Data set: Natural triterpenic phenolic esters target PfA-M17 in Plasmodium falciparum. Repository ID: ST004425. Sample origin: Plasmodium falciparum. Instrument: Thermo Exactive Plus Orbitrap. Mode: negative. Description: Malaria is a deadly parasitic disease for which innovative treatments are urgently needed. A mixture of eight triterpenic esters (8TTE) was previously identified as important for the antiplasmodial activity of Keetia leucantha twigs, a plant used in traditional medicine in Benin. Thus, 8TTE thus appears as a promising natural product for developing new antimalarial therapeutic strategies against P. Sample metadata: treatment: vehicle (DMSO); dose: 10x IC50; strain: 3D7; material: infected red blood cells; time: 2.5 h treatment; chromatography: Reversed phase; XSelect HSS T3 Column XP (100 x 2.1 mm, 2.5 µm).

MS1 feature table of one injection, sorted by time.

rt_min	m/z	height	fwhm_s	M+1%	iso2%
9.66	214.181	2.7e6	4	-	-
9.71	200.165	2.2e6	3	-	-
9.71	217.002	1.7e6	7	-	-
9.75	218.139	2.8e6	9	-	-
9.78	364.118	6.5e5	6	12	4
9.79	223.019	1.7e6	5	-	-
9.79	276.198	1.5e6	5	-	-
9.83	185.043	2.0e6	26	-	-
9.84	158.118	3.4e6	63	-	-
9.84	217.002	2.3e6	15	-	-
9.84	194.095	6.2e5	42	-	-
9.87	218.139	3.0e6	5	-	-
9.87	223.019	2.3e6	5	-	-
9.88	178.972	9.7e5	73	-	-
9.91	223.019	2.5e6	8	-	-
9.91	211.074	4.4e5	99	-	-
9.94	320.092	1.4e6	8	11	5
10.00	215.184	4.3e6	14	-	-
10.00	296.184	3.6e6	14	-	-
10.00	173.002	1.5e6	7	-	-
10.05	313.080	1.2e6	18	-	-
10.06	223.019	2.4e6	4	-	-
10.13	217.002	2.5e6	10	-	-
10.13	223.019	2.5e6	4	8	-
10.13	201.169	5.3e5	51	-	-
10.16	218.139	2.4e6	40	-	-
10.17	223.019	2.5e6	5	-	-
10.19	377.113	5.8e5	7	12	-
10.19	297.066	5.1e5	6	12	-
10.20	213.017	1.5e6	11	-	-
10.27	223.019	2.6e6	4	-	-
10.30	200.165	4.2e6	36	-	-
10.30	217.002	2.6e6	39	-	-
10.30	245.114	1.2e6	10	11	4
10.30	223.019	2.5e6	3	-	-
10.30	282.168	6.0e5	53	-	-
10.36	200.165	4.1e6	15	-	-
10.36	223.019	2.5e6	4	-	-
10.37	147.066	7.8e5	11	7	-
10.40	185.043	2.2e6	49	-	-
10.40	205.028	8.7e5	7	7	13
10.40	442.193	4.3e5	11	19	-
10.47	405.031	1.6e6	7	13	2
10.47	421.005	7.2e5	8	11	-
10.47	345.010	6.0e5	7	11	-
10.48	647.063	9.8e5	6	19	5
10.48	243.027	6.9e5	8	7	-
10.48	669.045	4.6e5	6	20	-
10.51	378.187	6.0e5	54	-	-
10.51	312.158	5.6e5	54	16	-
10.52	373.306	6.6e5	58	22	-
10.52	298.163	6.0e5	55	-	-
10.52	214.176	4.5e5	17	-	-
10.54	115.040	5.4e5	61	-	-
10.57	155.032	6.9e5	70	6	-
10.58	242.176	9.5e5	44	-	-
10.58	214.176	5.6e5	14	-	-
10.60	275.202	1.2e6	51	-	-
10.61	223.019	2.4e6	6	-	-
10.62	390.285	8.1e5	48	-	-
10.62	429.369	7.9e5	40	-	-
10.62	451.351	5.3e5	43	-	-
10.63	267.096	6.9e5	6	12	-
10.64	245.114	3.8e6	7	11	2
10.64	310.169	1.0e6	52	-	-
10.67	274.202	1.0e6	55	10	18
10.67	277.201	7.1e5	51	-	-
10.67	123.021	4.9e5	45	-	-
10.69	223.019	2.5e6	4	-	-
10.69	155.001	5.4e5	73	-	-
10.69	181.071	4.3e5	72	-	-
10.72	223.019	2.8e6	15	-	-
10.72	181.009	7.9e5	71	5	5
10.73	260.113	4.4e5	25	-	-
10.75	263.070	7.4e5	6	10	5
10.82	369.021	1.8e6	6	11	-
10.82	445.016	8.4e5	6	12	-
10.82	710.097	7.5e5	5	22	-
10.82	717.068	6.5e5	5	21	6
10.82	348.037	5.1e5	6	-	-
10.83	695.085	2.5e6	5	21	5
10.88	184.061	1.8e6	3	9	-
10.88	177.076	1.7e6	13	-	-
10.88	337.044	1.4e6	5	12	-
10.90	173.129	7.2e5	60	9	-
10.90	150.056	4.7e5	22	-	-
10.91	129.055	1.2e6	9	7	-
10.92	485.134	1.6e6	5	18	3
10.93	259.129	2.1e6	5	12	-
10.95	339.039	2.4e6	6	10	5
10.96	294.254	1.8e6	5	19	-
10.96	128.951	8.1e5	4	-	-
10.96	229.011	6.2e5	5	-	-
10.97	174.898	3.7e6	4	-	-
10.97	172.900	3.7e6	4	-	-
10.97	289.213	1.9e6	19	14	-
10.97	199.001	1.6e6	4	4	-
10.97	237.091	1.2e6	5	8	-
10.97	540.205	1.1e6	5	19	-
10.97	230.022	7.4e5	5	-	-
10.97	343.040	7.3e5	5	11	-
10.97	330.228	6.9e5	5	15	16
10.97	285.254	6.8e5	6	14	-
10.97	254.176	6.0e5	6	15	-
10.97	265.168	5.2e5	29	12	31
10.97	341.317	5.2e5	5	22	-
10.97	258.171	5.2e5	5	16	-
10.97	299.270	5.0e5	4	16	-
10.97	282.207	4.6e5	6	17	-
10.97	635.122	4.5e5	4	20	-
10.98	345.239	4.6e6	5	18	-
10.98	158.025	4.6e6	6	10	-
10.98	285.218	1.9e6	5	15	-
10.98	359.291	1.3e6	5	23	-
10.98	212.129	1.2e6	4	13	-
10.98	344.243	1.1e6	5	14	78
10.98	290.197	1.0e6	5	15	-
10.98	116.928	9.0e5	26	-	-
10.98	210.150	8.3e5	6	15	-
10.98	136.076	8.2e5	5	-	-
10.98	359.255	5.3e5	6	19	-
10.98	360.239	4.8e5	6	17	-
10.98	302.197	4.7e5	5	18	17
10.98	303.192	4.6e5	5	-	-
10.98	341.025	4.5e5	5	-	-
10.99	321.194	3.0e6	5	18	34
10.99	226.144	2.8e6	16	13	-
10.99	240.160	1.4e6	5	15	-
10.99	335.247	6.1e5	5	17	32
10.99	331.223	5.5e5	6	19	-
11.04	201.025	3.7e6	7	7	3
11.07	283.028	8.5e5	15	6	-
11.07	156.990	6.5e5	24	-	-
11.08	299.005	1.8e6	19	-	-
11.08	372.170	7.9e5	20	18	-
11.08	234.975	5.6e5	23	-	-
11.08	203.023	5.4e5	20	-	-
11.08	202.987	5.0e5	20	-	-
11.08	202.026	4.6e5	20	-	-
11.10	219.087	1.1e6	87	-	-
11.16	350.102	6.1e5	6	14	-
11.16	160.935	5.1e5	16	-	-
11.18	218.139	2.5e6	9	-	-
11.20	130.944	7.5e5	44	-	-
11.25	423.151	4.8e5	6	19	-
11.28	117.055	7.5e5	17	-	-
11.29	218.139	2.6e6	7	-	-
11.29	275.202	1.2e6	21	15	60
11.29	390.285	1.0e6	19	20	-
11.29	373.306	8.5e5	19	19	-
11.29	310.169	5.9e5	19	13	12
11.29	127.001	5.5e5	24	-	-
11.29	387.286	5.4e5	13	21	-
11.29	429.369	5.2e5	18	25	-
11.30	296.184	2.7e6	19	16	-
11.30	344.280	1.1e6	53	22	-
11.31	117.019	4.5e6	2	-	-
11.31	169.048	2.3e6	15	-	-
11.31	388.270	1.3e6	11	25	-
11.33	173.081	2.7e6	13	-	-
11.33	209.058	1.6e6	19	-	-
11.34	199.022	2.9e6	2	-	-
11.36	195.033	1.1e6	2	-	-
11.39	257.027	4.2e6	4	9	1
11.39	214.987	4.9e5	6	-	-
11.40	243.012	7.5e5	5	9	-
11.40	221.004	7.3e5	7	-	-
11.40	185.006	6.2e5	19	-	-
11.40	243.048	5.4e5	6	9	-
11.41	195.033	2.0e6	5	6	5
11.44	394.657	6.5e5	6	32	-
11.46	116.928	6.1e5	19	-	-
11.46	123.021	4.5e5	49	-	-
11.49	332.146	8.6e5	6	15	-
11.52	217.002	3.8e6	7	-	-
11.52	390.285	8.3e5	56	22	-
11.56	209.058	2.8e6	10	-	-
11.58	218.139	3.6e6	17	-	-
11.58	234.106	2.0e6	11	-	-
11.59	387.286	5.7e5	55	-	-
11.61	372.140	3.4e6	6	17	2
11.61	217.002	3.4e6	14	-	-
11.61	388.270	2.0e6	37	-	-
11.61	218.103	1.0e6	3	-	-
11.61	242.176	9.2e5	43	-	-
11.63	117.055	5.6e5	21	-	-
11.65	219.087	2.0e6	50	11	-
11.66	218.139	4.4e6	6	-	-
11.66	122.024	2.2e6	5	7	-
11.67	218.103	3.0e6	6	10	-
11.76	324.215	5.0e5	43	-	-
11.76	155.032	5.4e5	49	-	-
11.77	209.058	3.6e6	12	-	-
11.80	234.106	2.8e6	15	4	-
11.80	359.157	1.8e6	6	16	-
11.80	229.056	5.7e5	56	-	-
11.88	277.128	9.6e5	39	12	-
11.88	213.074	6.0e5	46	10	-
11.88	185.022	5.7e5	47	-	-
11.89	209.058	4.1e6	7	-	-
11.89	216.160	2.1e6	48	-	-
11.89	251.051	1.9e6	36	-	-
11.89	245.034	1.8e6	45	-	-
11.89	262.129	1.4e6	39	14	-
11.89	211.055	1.3e6	41	12	-
11.89	273.065	1.0e6	45	11	-
11.89	290.160	8.9e5	48	-	-
11.92	279.082	1.4e6	31	-	-
12.00	209.058	3.0e6	8	-	-
12.02	488.235	2.6e6	6	21	3
12.04	359.157	9.1e5	6	15	-
12.08	200.165	2.9e6	40	-	-
12.08	180.066	4.6e5	5	-	-
12.09	141.055	2.2e6	30	8	-
12.09	373.306	1.1e6	74	22	-
12.10	235.118	1.7e6	75	-	-
12.10	194.095	6.3e5	67	12	-
12.10	247.118	6.2e5	61	-	-
12.11	260.150	2.8e6	38	-	-
12.11	209.058	2.3e6	9	-	-
12.11	228.196	1.1e6	42	-	-
12.12	208.074	7.2e5	51	8	33
12.14	178.080	5.5e5	27	-	-
12.16	232.118	3.5e6	55	-	-
12.16	121.029	2.8e6	6	8	-
12.18	243.062	9.0e5	6	10	-
12.18	283.054	5.8e5	7	10	-
12.20	217.107	1.9e6	99	-	-
12.21	138.019	8.4e5	6	-	-
12.21	356.103	6.7e5	6	14	-
12.22	174.113	7.7e5	72	-	-
12.23	263.149	2.1e6	56	-	-
12.23	490.178	1.5e6	6	18	-
12.23	131.071	5.8e5	17	-	-
12.26	269.038	8.5e5	6	10	-
12.26	389.167	6.5e5	11	19	-
12.26	228.160	6.1e5	75	-	-
12.27	229.046	1.6e6	6	9	-
12.28	304.078	2.0e6	6	12	-
12.29	131.035	2.0e6	20	6	-
12.31	332.146	4.3e6	6	15	2
12.31	354.127	4.6e5	6	15	-
12.32	200.165	3.9e6	15	-	-
12.32	158.118	2.9e6	63	9	-
12.32	152.071	2.2e6	5	10	-
12.32	234.134	1.4e6	52	-	-
12.32	262.165	1.3e6	69	-	-
12.32	129.055	1.3e6	25	-	-
12.32	228.087	5.8e5	5	11	-
12.33	172.097	3.6e6	59	9	-
12.33	245.139	1.2e6	56	16	-
12.33	114.092	7.7e5	42	7	-
12.33	474.235	1.5e6	5	25	-
12.35	318.093	2.0e6	6	12	-
12.36	275.088	3.6e6	6	11	-
12.36	219.142	9.4e5	61	5	-
12.37	149.062	9.0e5	52	-	-
12.38	200.165	3.9e6	3	-	-
12.38	346.125	2.3e6	6	15	-
12.39	317.244	8.9e5	49	19	-
12.40	132.030	3.4e6	2	-	-
12.42	361.099	8.7e5	6	15	-
12.43	176.039	3.6e6	3	-	-
12.46	115.003	7.5e5	12	-	-
12.46	176.032	6.6e5	6	-	-
12.46	161.045	4.6e5	10	-	-
12.47	373.060	1.3e6	6	12	-
12.47	245.114	1.1e6	7	10	-
12.47	158.009	8.4e5	6	-	-
12.47	285.070	7.5e5	7	11	-
12.49	257.038	1.5e6	8	-	-
12.49	147.029	9.3e5	9	-	-
12.51	363.034	8.2e5	6	10	-
12.52	375.115	5.8e5	7	19	-
12.53	261.072	2.2e6	10	10	-
12.53	270.170	7.8e5	382	-	-
12.54	229.191	1.7e6	49	-	-
12.54	300.217	5.3e5	18	-	-
12.56	289.213	2.0e6	54	-	-
12.56	182.045	1.9e6	2	-	-
12.57	215.184	2.2e6	3	-	-
12.57	360.140	9.2e5	6	14	-
12.57	472.167	5.8e5	7	20	-
12.58	229.046	1.7e6	5	10	-
12.58	269.038	9.0e5	6	10	-
12.59	264.048	1.2e6	5	10	-
12.59	358.125	7.0e5	9	16	-
12.60	133.014	3.5e6	3	-	-
12.60	123.032	2.8e6	5	6	-
12.60	177.022	8.8e5	6	-	-
12.60	365.098	8.3e5	4	17	-
12.60	358.150	4.5e5	5	16	-
12.60	244.063	4.5e5	5	-	-
12.60	292.080	4.3e5	5	-	-
12.61	316.212	5.9e5	13	-	-
12.63	197.079	4.4e6	5	-	-
12.63	230.176	2.1e6	75	-	-
12.63	251.051	9.0e5	10	12	-
12.63	156.102	7.9e5	82	-	-
12.63	161.081	6.1e5	12	-	-
12.63	444.209	5.1e5	5	16	-
12.64	141.055	1.6e6	22	9	-
12.64	296.183	9.2e5	10	15	-
12.64	227.176	5.2e5	61	-	-
12.65	273.095	5.0e5	15	11	-
12.66	192.095	4.1e6	17	12	-
12.67	215.017	2.8e6	2	-	-
12.67	152.071	1.0e6	5	8	-
12.67	133.002	4.9e5	2	-	-
12.68	133.011	1.5e6	3	-	-
12.68	133.010	5.5e5	2	-	-
12.68	236.999	4.4e5	7	-	-
12.69	243.048	1.7e6	7	9	-
12.70	275.021	3.9e6	6	8	2
12.70	274.025	9.6e5	6	10	33
12.71	215.017	3.1e6	3	7	-
12.71	289.017	2.6e6	5	10	-
12.71	267.035	7.2e5	5	-	-
12.72	159.010	4.7e5	9	-	-
12.78	229.032	1.1e6	5	7	-
12.78	169.011	9.3e5	5	-	-
12.78	257.064	6.5e5	5	-	-
12.78	289.037	5.3e5	5	12	-
12.79	282.207	4.7e5	36	-	-
12.80	200.165	2.3e6	22	-	-
12.80	145.050	1.1e6	8	7	8
12.81	158.118	1.7e6	21	-	-
12.82	230.175	2.2e6	9	13	-
12.82	245.114	1.2e6	6	11	-
12.83	197.079	3.2e6	8	-	-
12.83	177.076	3.0e6	30	-	-
12.83	223.019	5.0e5	18	-	-
12.84	218.139	3.7e6	11	-	-
12.85	245.034	6.5e5	19	-	-
12.85	210.149	6.0e5	19	-	-
12.86	302.099	1.4e6	6	13	-
12.88	244.191	4.2e6	19	15	-
12.88	218.139	3.7e6	2	-	-
12.88	197.079	3.3e6	11	9	-
12.88	276.198	1.7e6	19	-	-
12.88	263.149	1.3e6	20	13	-
12.88	296.183	1.0e6	17	-	-
12.88	251.051	8.0e5	17	10	-
12.88	279.082	4.8e5	17	-	-
12.88	390.285	4.7e5	18	-	-
12.91	216.051	8.7e5	5	8	-
12.92	236.023	1.4e6	6	9	4
12.93	259.129	1.0e6	5	12	-
12.94	474.183	6.0e5	5	24	-
12.96	261.072	2.0e6	3	-	-
12.96	185.081	4.5e5	9	-	-
12.96	348.104	4.4e5	5	-	-
12.97	115.040	9.2e5	14	-	-
12.97	362.120	7.9e5	5	14	-
12.97	268.191	7.3e5	15	-	-
12.97	131.071	6.9e5	16	-	-
12.98	280.131	9.7e5	16	-	-
12.98	332.207	7.0e5	17	-	-
12.99	275.088	3.0e6	2	-	-
12.99	334.088	4.7e5	5	19	-
13.01	147.066	1.1e6	14	7	-
13.02	202.108	2.3e6	13	11	-
13.02	262.129	1.1e6	17	-	-
13.02	290.160	8.7e5	17	15	-
13.02	390.133	7.2e5	5	18	-
13.03	256.191	1.6e6	13	15	-
13.03	343.075	6.3e5	4	12	-
13.04	258.207	4.0e6	12	15	-
13.04	145.086	3.1e6	18	8	-
13.04	117.055	2.0e6	17	-	-
13.04	157.050	1.2e6	8	7	-
13.04	238.084	8.0e5	12	9	-
13.05	240.160	6.3e5	8	15	-
13.06	245.077	3.9e6	5	10	2
13.09	243.061	1.5e6	6	11	-
13.12	306.066	3.7e6	7	22	-
13.12	917.218	2.8e6	5	72	-
13.12	386.094	4.7e5	7	28	-
13.17	633.125	9.5e5	11	-	-
13.17	219.087	4.7e5	5	-	-
13.21	232.045	2.9e6	5	8	-
13.21	376.135	1.8e6	6	16	-
13.21	554.122	1.0e6	6	17	7
13.21	166.996	9.7e5	5	5	-
13.22	288.217	4.5e6	11	15	-
13.22	259.129	2.3e6	2	-	-
13.23	177.076	1.8e6	29	-	-
13.23	218.066	1.4e6	5	8	-
13.23	417.198	9.4e5	6	19	-
13.24	159.066	3.6e6	9	8	-
13.24	245.077	1.9e6	6	8	-
13.25	158.082	9.0e5	6	-	-
13.25	360.047	5.3e5	6	12	-
13.26	189.076	4.9e5	8	-	-
13.27	141.055	4.8e5	3	-	-
13.28	131.071	1.2e6	13	-	-
13.28	143.035	9.3e5	6	-	-
13.28	112.985	8.2e5	9	-	-
13.28	316.114	4.7e5	5	12	-
13.29	246.061	1.9e6	5	10	-
